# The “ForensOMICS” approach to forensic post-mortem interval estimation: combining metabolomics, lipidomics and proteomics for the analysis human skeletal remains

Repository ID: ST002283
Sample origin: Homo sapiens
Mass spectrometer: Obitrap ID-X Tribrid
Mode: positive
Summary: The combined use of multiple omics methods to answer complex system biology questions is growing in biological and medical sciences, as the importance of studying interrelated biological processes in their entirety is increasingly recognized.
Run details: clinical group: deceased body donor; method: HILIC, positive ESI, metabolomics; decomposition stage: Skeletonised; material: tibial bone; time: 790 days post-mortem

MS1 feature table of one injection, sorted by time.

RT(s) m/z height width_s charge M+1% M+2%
391 555.8534 1.1e5 14 2 42 -
391 784.4875 1.1e5 3 - - -
391 305.1559 1.1e5 3 - - -
391 498.2659 1.0e5 3 - - -
391 636.4438 1.0e5 3 - - -
391 669.7530 9.6e4 3 3 112 -
391 524.7070 9.3e4 5 - - -
391 460.3102 8.9e4 3 - - -
391 800.5586 8.7e4 7 - - -
391 538.2850 8.6e4 3 - - -
391 504.3360 8.1e4 3 - - -
391 690.9937 7.9e4 6 - - -
391 420.1868 7.8e4 5 - - -
391 684.4276 7.7e4 6 - - -
391 143.1173 7.3e4 4 - - -
391 375.1866 7.1e4 3 - - -
391 357.2123 6.8e4 5 - - -
391 133.0853 6.5e4 3 - - -
391 629.4681 6.2e4 3 - - -
391 143.0809 5.9e4 6 - - -
391 951.5842 5.8e4 6 2 87 -
391 828.5129 5.7e4 6 - - -
391 131.1173 5.0e4 5 - - -
392 173.4617 1.6e5 3 - - -
392 515.2097 1.5e5 6 1 38 -
392 102.1273 7.6e4 3 - - -
392 269.1121 5.4e4 4 - - -
392 577.3647 2.9e5 7 1 22 -
392 652.4094 2.7e5 3 - - -
392 792.5604 2.3e5 9 - - -
392 734.5193 2.2e5 3 - - -
392 625.7268 2.1e5 10 3 64 -
392 401.2611 1.9e5 3 - - -
392 879.6087 1.8e5 5 1 50 -
392 467.3000 1.7e5 3 2 44 -
392 655.0778 1.7e5 3 3 97 -
392 300.2006 1.7e5 7 - - -
392 511.3259 1.6e5 14 2 66 -
392 134.0707 1.5e5 4 - - -
392 226.1653 1.2e5 7 - - -
392 622.1027 1.2e5 5 - - -
392 583.0734 1.1e5 4 - - -
392 568.4763 8.7e4 4 - - -
392 139.1224 8.6e4 11 - - -
392 298.1387 8.4e4 13 - - -
392 349.1825 8.0e4 10 - - -
392 274.2731 7.8e4 6 - - -
392 440.2129 7.8e4 6 - - -
392 716.4352 7.5e4 4 - - -
392 342.1763 7.5e4 6 - - -
392 641.4055 7.3e4 6 - - -
392 697.4386 7.1e4 10 - - -
392 466.4085 6.4e4 4 - - -
392 815.0755 6.2e4 14 - - -
392 929.5730 6.2e4 23 - - -
392 379.2479 6.1e4 4 - - -
392 475.2174 6.1e4 5 - - -
392 298.1850 6.0e4 8 - - -
392 527.2443 5.9e4 3 - - -
392 651.4822 5.9e4 6 - - -
392 804.4882 5.8e4 4 - - -
392 612.0544 5.8e4 6 - - -
392 572.9316 5.8e4 7 - - -
392 518.3149 5.7e4 5 - - -
392 612.7590 5.5e4 18 - - -
392 624.9550 5.3e4 14 - - -
392 547.2496 5.2e4 12 - - -
392 722.5071 5.1e4 5 - - -
395 524.0023 5.3e4 6 - - -
396 567.0253 3.3e5 21 - - -
396 596.3762 2.3e5 14 - - -
396 886.0489 1.4e5 6 - - -
396 156.0762 1.3e5 5 - - -
396 626.3953 1.1e5 7 - - -
396 258.1803 9.4e4 6 - - -
396 793.0622 8.7e4 3 - - -
396 536.4016 8.6e4 9 - - -
396 930.0745 7.5e4 2 - - -
396 653.4120 7.3e4 20 - - -
396 684.7626 7.3e4 6 - - -
396 641.0714 6.5e4 15 - - -
396 754.9734 5.9e4 3 - - -
396 798.9996 5.8e4 7 - - -
396 723.4588 5.4e4 9 - - -
396 637.1128 5.3e4 14 - - -
396 673.4949 5.1e4 9 - - -
396 710.9475 5.0e4 7 - - -
396 398.2027 4.9e4 8 - - -
398 386.2029 1.1e5 6 - - -
398 228.1698 6.7e4 5 - - -
398 372.1872 6.6e4 5 - - -
398 472.3117 5.3e4 5 - - -
399 142.0494 7.8e4 7 - - -
399 341.1812 6.0e4 10 - - -
399 189.1227 1.4e5 5 - - -
399 134.1171 7.7e4 5 - - -
399 387.2348 7.4e4 6 - - -
400 261.1549 2.1e5 6 - - -
400 198.0867 9.5e4 6 - - -
400 114.0545 6.9e4 6 - - -
401 314.1813 2.5e5 6 - - -
401 171.0759 1.3e5 6 - - -
402 140.0814 7.4e4 4 - - -
402 583.4083 5.2e4 20 - - -
403 184.1325 2.1e5 6 - - -
405 245.1599 2.9e5 5 - - -
405 428.2130 1.8e5 8 1 30 -
405 118.0969 1.4e5 4 - - -
405 127.0973 1.3e5 5 - - -
405 343.1604 9.4e4 15 - - -
405 757.4182 6.8e4 7 - - -
405 457.2395 6.6e4 5 - - -
405 268.1283 6.5e4 15 - - -
405 302.1812 6.1e4 6 - - -
405 185.1278 5.2e4 5 - - -
405 519.7757 5.0e4 18 - - -
406 420.1848 7.7e4 5 - - -
406 179.1172 7.6e4 8 - - -
406 102.0909 1.4e5 10 - - -
406 398.2027 1.3e5 5 - - -
406 144.1013 7.7e4 5 - - -
406 344.1444 6.9e4 6 - - -
407 571.2470 8.6e4 5 - - -
407 443.2603 7.0e4 5 - - -
408 114.0657 2.9e5 5 - - -
409 160.1075 2.8e5 6 - - -
409 151.0861 1.6e5 6 - - -
409 201.1590 7.5e4 6 - - -
409 172.1187 5.5e4 4 - - -
409 513.2689 7.8e4 5 - - -
410 272.1231 8.1e4 18 - - -
410 269.1123 7.8e4 6 - - -
410 515.2097 3.2e5 6 1 34 -
410 538.2857 1.6e5 5 1 28 -
410 481.2185 7.5e4 5 - - -
410 475.2173 7.1e4 7 - - -
410 592.1448 6.2e4 6 - - -
411 546.1393 8.2e4 6 - - -
411 513.8215 5.3e4 16 - - -
411 687.6382 5.2e4 5 - - -
411 154.1082 2.6e5 5 - - -
411 184.9849 2.5e5 17 - - -
411 427.8134 1.3e5 5 - - -
411 173.4619 1.3e5 5 - - -
411 428.7974 1.0e5 10 - - -
411 412.7824 7.7e4 5 - - -
411 142.9906 5.0e4 8 - - -
412 410.7871 2.4e5 5 - - -
412 140.9952 9.7e4 7 - - -
412 141.9828 7.1e4 9 - - -
412 161.9690 5.4e4 9 - - -
413 469.7991 3.3e5 10 - - -
413 570.7108 2.5e5 10 - - -
413 139.9874 2.0e5 8 - - -
413 451.7887 1.3e5 10 - - -
413 143.9584 1.2e5 10 - - -
413 186.9803 9.4e4 17 - - -
413 468.8148 7.7e4 5 - - -
413 487.8097 7.6e4 8 - - -
413 451.8133 7.5e4 8 - - -
413 568.7153 7.2e4 9 - - -
413 510.8251 6.7e4 8 - - -
413 429.8090 6.6e4 3 - - -
413 490.8178 6.1e4 8 - - -
413 535.8366 5.6e4 6 - - -
413 183.1485 2.4e5 5 - - -
413 118.0857 1.9e5 60 - - -
413 412.2182 1.2e5 6 - - -
413 258.1915 6.6e4 5 - - -
413 143.1174 6.3e4 5 - - -
413 127.0722 6.2e4 5 - - -
414 582.3692 1.0e5 5 - - -
414 313.1495 9.6e4 4 - - -
414 469.2394 7.7e4 7 - - -
414 613.3287 6.8e4 7 - - -
416 213.1338 9.2e4 5 - - -
416 842.5253 5.0e4 7 - - -
416 157.1077 1.6e5 6 - - -
416 226.1177 9.2e4 7 - - -
416 132.1013 8.6e4 7 - - -
417 140.9588 5.8e4 7 - - -
417 173.4600 2.0e5 6 - - -
417 258.9284 5.8e4 5 - - -
417 425.3104 5.2e4 8 - - -
417 491.2230 5.1e4 7 - - -
418 399.1979 1.1e5 6 - - -
418 286.1751 7.0e4 6 - - -
418 382.1715 6.6e4 5 - - -
418 363.1653 5.0e4 5 - - -
419 145.0966 3.0e5 17 - - -
419 288.1656 2.6e5 3 - - -
419 799.5545 2.2e5 2 - - -
419 596.3760 1.8e5 5 - - -
419 203.1019 1.2e5 4 - - -
419 482.4040 1.2e5 3 - - -
419 708.5099 9.9e4 3 - - -
419 698.3813 9.7e4 6 - - -
419 327.1653 9.7e4 3 - - -
419 483.2550 9.3e4 6 - - -
419 622.4390 8.8e4 2 - - -
419 597.7492 8.7e4 2 - - -
419 885.5459 8.7e4 5 - - -
419 499.2499 8.7e4 9 - - -
419 641.0711 8.6e4 3 - - -
419 444.2557 8.6e4 5 - - -
419 284.2058 8.2e4 14 - - -
419 629.4686 7.6e4 3 - - -
419 666.9200 7.0e4 3 - - -
419 722.5079 6.6e4 3 - - -
419 696.0087 6.4e4 3 - - -
419 373.2190 6.1e4 4 - - -
419 456.2080 5.9e4 2 - - -
419 232.1283 5.8e4 3 - - -
419 342.2117 5.7e4 7 - - -
419 690.9949 5.5e4 2 - - -
419 815.0751 5.5e4 6 - - -
419 651.4536 5.2e4 6 - - -
421 495.2551 5.7e4 6 - - -
421 132.1127 3.0e5 5 - - -
422 146.1170 1.2e5 6 - - -
423 525.2652 1.0e5 9 - - -
423 454.2287 7.4e4 11 - - -
423 112.0865 7.1e4 7 - - -
423 329.1809 6.9e4 5 - - -
424 352.1471 7.9e4 6 - - -
424 375.2233 6.8e4 6 - - -
424 106.0495 6.1e4 5 - - -
424 402.1976 5.2e4 7 - - -
424 312.1543 1.5e5 5 - - -
424 144.0763 1.4e5 5 - - -
424 457.2399 5.4e4 6 - - -
426 275.1704 1.3e5 5 - - -
426 440.2130 6.0e4 8 - - -
426 115.0861 3.1e5 5 - - -
426 173.4602 1.5e5 3 - - -
426 585.3593 6.0e4 5 1 41 -
427 226.1541 1.7e5 5 - - -
427 258.1439 7.6e4 5 - - -
428 127.0861 1.1e5 6 - - -
428 138.0544 7.9e4 5 - - -
428 329.2285 7.6e4 5 - - -
428 336.1905 5.9e4 4 - - -
428 301.8871 1.3e5 2 - - -
428 568.7151 1.3e5 2 - - -
428 687.6378 1.3e5 3 - - -
428 280.8667 8.3e4 3 - - -
428 186.9556 5.3e4 7 - - -
428 535.8364 5.1e4 4 - - -
429 217.1538 1.1e5 5 - - -
429 134.1170 9.1e4 4 - - -
429 383.1920 6.5e4 12 - - -
430 655.3395 5.6e4 6 - - -
430 659.3130 1.0e5 4 1 26 -
430 152.1176 5.9e4 6 - - -
431 427.8135 2.3e5 2 - - -
431 410.7872 2.3e5 2 - - -
431 428.7975 1.5e5 2 - - -
431 412.7826 1.0e5 3 - - -
431 488.8209 9.6e4 5 - - -
431 429.8090 8.0e4 7 - - -
431 588.7213 5.8e4 5 - - -
431 471.8103 5.4e4 4 - - -
431 473.7980 5.0e4 5 - - -
432 302.2063 6.1e4 7 - - -
432 573.2973 7.1e4 5 - - -
433 638.6982 7.7e4 19 - - -
433 563.7354 6.5e4 7 - - -
433 113.0704 5.3e4 4 - - -
433 589.7585 5.0e4 7 - - -
433 426.2816 6.8e4 6 - - -
434 183.1121 9.6e4 5 - - -
434 453.2085 5.5e4 7 - - -
434 369.1763 1.8e5 17 - - -
434 425.2136 1.5e5 5 1 17 -
434 196.1438 1.5e5 5 - - -
434 499.2501 6.3e4 6 - - -
434 470.2348 5.9e4 7 - - -
435 410.7872 2.2e5 2 - - -
435 427.8134 1.9e5 4 - - -
435 587.7374 1.7e5 2 - - -
435 428.7975 1.1e5 5 - - -
435 687.6387 8.8e4 3 - - -
435 260.1596 6.1e4 3 - - -
436 183.0233 5.2e4 4 - - -
437 612.4246 5.2e4 8 3 122 -
438 173.1389 3.2e5 3 - - -
438 144.9815 2.9e5 9 - - -
438 181.0250 2.4e5 4 - - -
438 270.1074 2.1e5 6 - - -
438 330.1648 2.1e5 6 - - -
438 346.1825 1.5e5 2 - - -
438 643.9059 1.4e5 8 - - -
438 960.5909 8.6e4 2 - - -
438 178.1219 8.4e4 3 - - -
438 473.2341 8.1e4 5 - - -
438 741.4640 7.7e4 7 - - -
438 680.4881 7.7e4 5 - - -
438 137.0452 7.0e4 6 - - -
438 385.1712 6.9e4 3 - - -
438 150.0768 6.4e4 4 - - -
438 793.0604 6.3e4 4 - - -
438 746.5288 6.1e4 5 - - -
438 702.5027 6.0e4 5 - - -
438 358.1713 5.8e4 6 - - -
438 597.0452 5.7e4 5 - - -
438 242.1126 5.4e4 6 - - -
438 670.3495 5.3e4 5 - - -
438 583.4082 5.3e4 8 - - -
438 379.2481 5.3e4 9 - - -
438 658.4763 5.2e4 4 - - -
438 309.1159 6.9e4 6 - - -
438 287.1339 6.7e4 11 - - -
440 572.2309 1.7e5 6 1 29 -
440 496.2500 1.1e5 5 - - -
440 270.1914 6.9e4 4 - - -
440 836.5862 6.8e4 5 - - -
440 393.2089 6.7e4 3 - - -
440 312.1543 6.4e4 7 - - -
440 607.0928 6.0e4 5 - - -
440 622.1023 5.7e4 6 - - -
440 651.4822 5.4e4 7 - - -
440 644.4069 5.3e4 4 - - -
440 629.4686 5.1e4 7 - - -
440 754.4718 5.1e4 7 - - -
441 595.3078 9.4e4 5 - - -
441 285.1547 5.5e4 4 - - -
441 603.1603 5.2e4 5 - - -
442 525.2649 5.9e4 21 - - -
442 578.4122 5.8e4 15 - - -
442 141.0765 2.9e5 4 - - -
442 300.1544 8.5e4 4 - - -
442 173.1026 8.0e4 4 - - -
442 414.2338 5.6e4 4 - - -
443 145.0965 2.5e5 13 - - -
443 443.2239 8.3e4 8 - - -
443 313.1494 8.3e4 9 - - -
443 366.2018 7.4e4 7 - - -
443 424.2182 6.9e4 6 - - -
443 441.2083 5.8e4 4 - - -
444 115.0861 1.1e5 5 - - -
444 295.1754 9.4e4 4 - - -
444 538.3433 5.1e4 15 - - -
446 173.4590 1.6e5 3 - - -
447 145.0965 2.3e5 4 1 12 -
447 154.0969 1.6e5 5 - - -
447 476.2127 1.2e5 5 - - -
447 229.1650 1.0e5 4 - - -
447 570.2863 1.0e5 6 1 33 -
447 615.3438 7.6e4 6 - - -
447 384.1872 6.5e4 5 - - -
447 844.0817 5.6e4 24 - - -
447 596.7106 5.4e4 7 - - -
447 453.2147 5.4e4 4 - - -
447 385.2440 1.3e5 5 - - -
448 387.2597 1.4e5 5 - - -
449 483.2550 7.6e4 5 - - -
449 141.0653 2.3e5 5 - - -
449 143.1174 1.5e5 5 - - -
449 270.1915 1.1e5 5 - - -
449 582.2898 8.9e4 5 1 40 -
449 299.2067 5.6e4 5 - - -
451 123.0548 1.2e5 5 - - -
451 496.2504 7.8e4 6 - - -
451 626.3233 5.6e4 4 - - -
451 371.2033 8.5e4 5 - - -
451 455.2239 6.0e4 6 - - -
452 145.0966 2.2e5 6 - - -
452 491.2232 8.2e4 5 - - -
452 287.1341 6.1e4 4 - - -
452 173.4621 7.5e4 10 - - -
453 469.2393 6.4e4 6 - - -
454 274.1500 1.9e5 5 1 17 -
454 410.7869 1.0e5 3 - - -
454 687.6383 9.7e4 2 - - -
454 442.2287 9.2e4 5 - - -
454 403.2295 5.1e4 4 - - -
454 549.0603 5.1e4 19 - - -
455 682.4953 1.9e5 23 - - -
455 758.3686 1.7e5 3 1 23 -
455 328.2318 1.4e5 23 - - -
455 416.2846 1.1e5 10 - - -
455 668.4797 1.1e5 2 - - -
455 819.5080 1.0e5 5 - - -
455 373.2441 9.7e4 5 - - -
455 460.3106 9.0e4 14 - - -
455 727.0235 8.2e4 8 - - -
455 775.9840 7.8e4 8 - - -
455 721.5044 6.8e4 12 - - -
455 553.0186 6.7e4 6 - - -
455 803.4592 6.1e4 4 - - -
455 766.2225 6.0e4 3 - - -
455 626.0614 5.7e4 6 - - -
455 422.3833 5.5e4 6 - - -
455 539.3822 5.4e4 8 - - -
455 740.0359 5.4e4 6 - - -
455 481.2605 5.2e4 6 - - -
455 464.2982 5.1e4 10 - - -
455 585.4425 4.9e4 9 - - -
455 415.2536 4.9e4 8 - - -
455 173.4600 2.0e5 2 - - -
